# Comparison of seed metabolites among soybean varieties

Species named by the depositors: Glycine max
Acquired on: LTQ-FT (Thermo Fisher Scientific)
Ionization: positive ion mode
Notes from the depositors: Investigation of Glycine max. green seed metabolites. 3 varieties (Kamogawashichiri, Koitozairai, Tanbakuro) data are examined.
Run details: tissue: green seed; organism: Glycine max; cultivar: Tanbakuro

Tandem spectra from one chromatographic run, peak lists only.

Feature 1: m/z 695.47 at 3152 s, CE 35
  317.44/4%
  595.50/23%
  596.60/18%
  597.56/100%
  598.55/27%
  677.30/4%

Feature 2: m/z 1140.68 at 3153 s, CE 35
  1010.46/4%
  1053.65/4%
  1081.61/100%
  1082.64/56%
  1083.67/18%
  1084.75/7%
  1121.64/36%
  1122.65/22%
  1123.71/9%

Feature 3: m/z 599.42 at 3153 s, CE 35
  197.34/17%
  209.13/17%
  221.20/100%
  223.43/15%
  247.28/17%
  263.28/12%
  278.01/13%
  287.36/18%
  299.25/21%
  313.22/16%
  325.40/12%
  365.19/17%
  375.40/20%
  377.42/12%
  387.38/20%
  391.27/27%
  419.37/25%
  431.59/23%
  506.57/13%
  507.44/74%
  581.48/34%
  582.42/20%

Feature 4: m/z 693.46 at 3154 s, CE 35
  317.30/4%
  521.33/4%
  559.30/3%
  595.54/100%
  596.48/28%
  675.50/5%

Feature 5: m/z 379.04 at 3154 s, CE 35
  309.96/100%
  310.98/12%
  311.97/26%

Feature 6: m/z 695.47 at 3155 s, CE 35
  317.47/3%
  595.53/24%
  596.56/20%
  597.57/100%
  598.53/31%
  677.59/4%

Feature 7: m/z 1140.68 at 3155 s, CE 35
  1010.65/5%
  1053.80/4%
  1081.61/100%
  1082.64/63%
  1083.71/25%
  1084.75/7%
  1111.72/3%
  1121.65/44%
  1122.67/25%
  1123.73/8%

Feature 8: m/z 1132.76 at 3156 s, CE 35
  1043.57/4%
  1100.87/6%
  1101.50/100%
  1102.45/4%

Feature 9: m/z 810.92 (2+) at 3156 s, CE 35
  308.32/4%
  666.06/23%
  667.16/4%
  680.11/100%
  680.89/14%
  681.63/10%
  722.63/19%
  723.39/6%
  727.80/11%
  736.36/82%
  737.11/88%
  738.04/13%
  788.18/28%
  793.26/8%
  794.01/9%
  994.63/6%
  1065.59/16%
  1066.59/5%
  1164.63/26%
  1165.55/19%
  1221.64/18%
  1222.58/7%

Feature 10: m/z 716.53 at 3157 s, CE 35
  571.66/4%
  573.53/12%
  575.39/100%
  576.55/27%
  603.49/3%
  697.45/4%
  698.34/3%

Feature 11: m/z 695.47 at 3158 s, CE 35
  317.44/3%
  595.58/22%
  596.74/25%
  597.55/100%
  598.51/25%
  677.60/4%

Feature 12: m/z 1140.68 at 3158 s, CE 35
  1010.72/4%
  1053.67/4%
  1081.09/8%
  1081.71/100%
  1082.69/59%
  1083.69/23%
  1084.63/6%
  1111.69/3%
  1121.69/42%
  1122.72/26%
  1123.72/9%
  1124.67/4%
